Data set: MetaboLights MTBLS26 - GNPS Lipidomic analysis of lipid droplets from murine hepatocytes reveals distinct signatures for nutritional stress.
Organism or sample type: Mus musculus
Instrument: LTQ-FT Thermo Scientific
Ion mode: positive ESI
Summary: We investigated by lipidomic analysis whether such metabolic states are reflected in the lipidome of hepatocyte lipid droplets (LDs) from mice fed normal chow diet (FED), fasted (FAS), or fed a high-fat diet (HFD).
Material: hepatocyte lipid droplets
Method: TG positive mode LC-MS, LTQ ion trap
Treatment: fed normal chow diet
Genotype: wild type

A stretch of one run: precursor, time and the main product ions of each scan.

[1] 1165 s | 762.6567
strong (>30%): 183.9671 601.4210 745.3886
medium (5-30%): 463.3984 465.4043 441.3252 439.4363 440.3199 727.5729
weak (<5%): 489.3798 184.9387 600.4796

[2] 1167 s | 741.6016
strong (>30%): 485.3063 597.3820 461.3445
medium (5-30%): 575.4620 463.3243 439.4014
weak (<5%): 487.4128

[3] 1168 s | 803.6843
strong (>30%): 575.5734 757.4026 463.2893 439.4824
medium (5-30%): 547.1880 475.3143 533.2745 319.0473 735.4897 659.8533 803.6888 746.6800 745.0000 491.4546 465.7273 623.6364
weak (<5%): 661.6364 659.2728

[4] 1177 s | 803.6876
strong (>30%): 757.6102 575.5365 463.5068
medium (5-30%): 439.4554 691.2769 743.3297 786.9523 475.7752 319.3168 760.4982 547.5455
weak (<5%): 659.4546

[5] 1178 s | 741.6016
strong (>30%): 597.4032 485.2903 461.2806
medium (5-30%): 575.4575 463.3532 439.3013 487.4030

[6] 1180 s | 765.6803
strong (>30%): 509.3191 621.3779 461.2882
medium (5-30%): 439.3904 327.1913 487.2847 184.0961 599.5020
weak (<5%): 201.1210 604.4453 313.3776

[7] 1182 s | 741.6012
strong (>30%): 597.4141 485.3016 461.2442 575.4459
medium (5-30%): 463.3160 439.3484
weak (<5%): 597.9406 487.3897

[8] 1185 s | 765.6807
strong (>30%): 621.4771 509.4059 461.3109
medium (5-30%): 183.8966 439.3653 185.0876 466.3946 622.9581 327.3167 464.3597 604.4087 201.1372 696.7926
weak (<5%): 283.3219 493.4154 748.7701 599.5869 255.3161

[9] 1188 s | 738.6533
strong (>30%): 577.3839 465.3347 464.3017 441.3500 440.3360 576.5029 439.4042
medium (5-30%): 463.4158 720.2654 721.3700
weak (<5%): 575.3696 320.1720 466.3489

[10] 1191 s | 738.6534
strong (>30%): 577.5063 465.4264 576.4291 440.3523 464.4263 441.4702
medium (5-30%): 439.3215 720.1351 463.4435 721.4626 264.1750
weak (<5%): 575.7784 525.2225

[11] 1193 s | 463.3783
strong (>30%): 319.1904 263.1309 245.1493 127.0170 120.9667
medium (5-30%): 163.0152 175.0999 201.0275 149.0437 135.0110 389.3997 161.0142 189.1006 132.9978 119.0761 123.0097 147.0981 109.0348 177.0362 445.1420 301.2643 131.0569 249.2560 137.1115 107.0350 191.2145 171.0233 335.2676 145.1032 394.9536 159.0824 185.2025 151.0166 207.1785 221.1496 213.1762

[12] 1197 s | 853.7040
strong (>30%): 597.4335
medium (5-30%): 835.7213 785.5867 505.5307 541.5624 571.4708 806.9547 313.1644 599.8235 525.6284
weak (<5%): 741.6328 343.2202 577.4026 797.5963 836.4148 755.5021 667.2334

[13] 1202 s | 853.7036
strong (>30%): 597.4272 785.4584
medium (5-30%): 835.7744 523.3888 757.8978 569.3533 755.2624 808.6726 794.5923
weak (<5%): 560.8596 670.6717 311.3159 776.5009 393.6712 817.5818 533.5883 599.5930 835.0530 313.1408 517.6865 439.4099 339.2258

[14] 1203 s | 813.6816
strong (>30%): 468.3715 467.3374
medium (5-30%): 796.5865 511.3999 312.2784 512.2084 207.8788 726.4719 293.2470 652.5895 311.3533 294.3227 752.5967
weak (<5%): 754.4326 630.7278 539.6790 466.5480

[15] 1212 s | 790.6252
strong (>30%): 183.9974
medium (5-30%): 184.9922 467.4085 468.4537 773.3948 186.1022 605.4901 469.4616
weak (<5%): 287.1456

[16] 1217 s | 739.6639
strong (>30%): 578.4893 466.3970 439.3291 465.3020 440.3433 722.5378
medium (5-30%): 577.5881 721.3614 633.4675
weak (<5%): 729.5914 472.2263

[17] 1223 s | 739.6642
strong (>30%): 578.6115 466.3604 440.3415 465.4164
medium (5-30%): 577.5765 439.3950 721.1440
weak (<5%): 722.6190 265.3197 576.9533

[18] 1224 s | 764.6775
strong (>30%): 183.9435 603.4348 467.3911 465.5227 463.4820
medium (5-30%): 185.1541 283.2076 747.3454 491.2355 186.0989
weak (<5%): 729.4134

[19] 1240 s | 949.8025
strong (>30%): 628.4222 932.6390
medium (5-30%): 342.2016 669.4458 621.4476 652.5529 630.5573 269.3219
weak (<5%): 287.2151 914.7781 626.4803 645.4604

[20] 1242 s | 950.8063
strong (>30%): 629.4863 628.4500 933.6517 342.2574
medium (5-30%): 932.6781 670.5302 343.2679 669.4277 622.5134 269.2145 287.1367 653.5398 621.4305 652.5405 627.4366 915.8235
weak (<5%): 630.5054 631.5946

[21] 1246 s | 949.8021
strong (>30%): 628.4733 932.6975
medium (5-30%): 342.2674 669.5353 621.4200 652.5779 932.1630 914.7484 627.7263 630.5984 287.1876 269.2398
weak (<5%): 626.4957

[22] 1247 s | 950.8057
strong (>30%): 628.4425 629.4692 933.5916 342.2822
medium (5-30%): 932.6281 669.4749 343.2783 670.4658 653.5121 621.4882 269.1532 652.4903 630.5433 287.2679
weak (<5%): 915.7748 622.5455 631.6174

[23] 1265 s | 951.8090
strong (>30%): 629.4766 934.6679 630.4742 628.4872 342.2524
medium (5-30%): 343.2794 933.6292 670.4180 671.4509 622.4537 653.3740 654.4473 916.7542 269.1697 621.5680 344.2492 669.3942 623.4375 631.5022
weak (<5%): 287.1986 270.2390 288.1471 647.4932 646.3801 632.6221 271.3082 627.4259

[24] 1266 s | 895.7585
strong (>30%): 878.5903
medium (5-30%): 598.5309 600.4080 574.5792 597.4748 599.5813 860.5145 573.4732 877.4250 576.5784
weak (<5%): 639.5513 524.5142 575.5321 596.3245 623.5930

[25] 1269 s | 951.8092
strong (>30%): 630.5001 629.5048 934.6354 628.5013
medium (5-30%): 342.2455 343.2776 671.4313 916.7537 344.3043 670.4064 622.4612 653.4764 654.5643 269.1614 621.5311 287.1591 288.2738 623.5225 631.5007
weak (<5%): 669.4681 270.1555 632.5787 647.5329 271.1538

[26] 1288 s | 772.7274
strong (>30%): 527.4206 526.5046
medium (5-30%): 501.4523 500.4664 755.5766

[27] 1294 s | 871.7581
strong (>30%): 853.6003 854.6019 573.4698 599.4705
medium (5-30%): 574.4479 600.5181 575.4545 597.4483 598.4788 576.5742 835.6119 836.6738 571.3391
weak (<5%): 337.2541

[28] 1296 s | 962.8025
strong (>30%): 916.6261 337.2055
medium (5-30%): 573.3915 681.6830 902.9446 676.4141 550.3173 876.1456 625.6833 634.5812 617.3204 922.2246 636.7273
weak (<5%): 751.2728 341.3636 904.0909 338.7273 700.2728 694.4546

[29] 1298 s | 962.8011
strong (>30%): 916.7363
medium (5-30%): 945.1624 916.0998 682.5017 902.5885 854.6031 905.1448 341.3112
weak (<5%): 894.8624 601.4545

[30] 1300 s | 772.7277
strong (>30%): 527.4233 526.4411
medium (5-30%): 501.5004 500.4868 755.6216

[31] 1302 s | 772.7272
strong (>30%): 527.4230 526.4988
medium (5-30%): 501.4297 500.4871 755.6573

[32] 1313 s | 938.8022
strong (>30%): 892.6678
medium (5-30%): 573.5974 576.4833 319.2991 599.4437 575.4882 574.5209 598.5025 910.5707 600.4503 658.5242 347.4070 597.4807 376.4587 902.8995 892.0465 336.0475 766.2318 922.0475 812.5933
weak (<5%): 681.5867 810.5983 283.1513 389.0452 552.2221 601.0400 649.5009

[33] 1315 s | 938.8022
strong (>30%): 892.4058
medium (5-30%): 574.4964 576.5977 573.5381 600.5086 910.3275 630.3584 598.4988 599.8276 318.1978 923.8054 599.3049 682.3124 320.3090 870.8264
weak (<5%): 629.4017 606.4037 879.3987 893.0909 878.6835

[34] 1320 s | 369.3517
strong (>30%): 243.1476 161.0536 233.1436 135.0081 259.1493 257.1576 287.1937 203.0974 147.0128 189.0684 273.2043 215.0871 175.0831 149.0126 229.0998
medium (5-30%): 247.1769 219.1061 217.1069 313.1903 245.1388 163.0213 205.1342 285.1968 201.0482 179.0442 108.9827 271.1625 120.9632 94.9287 132.9497 123.0107 299.1866 165.0145 177.0625 118.9706 106.9793

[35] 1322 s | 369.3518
strong (>30%): 243.1350 161.0522 233.1185 134.9930 259.1799 147.0369 203.0944 287.1818 257.1487 189.0819 273.1895 215.0879 175.0488 149.0113 229.1180
medium (5-30%): 247.1487 217.0738 219.1043 163.0422 285.1798 313.1726 120.9774 245.1659 108.9640 205.0983 179.0660 201.0058 94.9622 271.1693 132.9870 122.9632 165.0190 299.1773 177.0627 106.9669 187.0604

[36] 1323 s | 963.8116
strong (>30%): 917.4825 599.5122 575.5163
medium (5-30%): 655.3772 343.2832 683.4529 601.5757 623.4602 319.0553 707.4372 935.5148 597.5231
weak (<5%): 681.3713 341.2835 317.0550 945.7249

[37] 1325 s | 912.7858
strong (>30%): 895.8351 866.6415
medium (5-30%): 852.7462 612.6312 833.9986 600.6246 574.4532 597.7714 894.8228 609.3169 589.0901 576.4096 591.6755 614.5880
weak (<5%): 259.2727 626.5455 619.4545 872.9091 547.4545

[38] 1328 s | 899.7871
strong (>30%): 881.6044 601.4492
medium (5-30%): 599.4641 882.6354 576.4943 577.4421 600.4987 602.4905 863.6489 575.4942
weak (<5%): 625.5306 603.4502 624.4764

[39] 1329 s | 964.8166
strong (>30%): 918.5692 576.4758
medium (5-30%): 600.7905 575.5543 624.4336 343.2408 344.2832 656.2770 602.4830 655.6035 896.3876 623.3475 598.6008 341.3256 708.5473 317.2845
weak (<5%): 600.2604 369.4120 783.3109 905.0428 574.6027 313.2217 768.6021

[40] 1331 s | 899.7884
strong (>30%): 882.5649 881.5312 601.4634
medium (5-30%): 602.4467 599.4797 600.5222 577.4692 576.4820 864.6046
weak (<5%): 603.5024 578.4478 625.5632 863.6243 575.4689
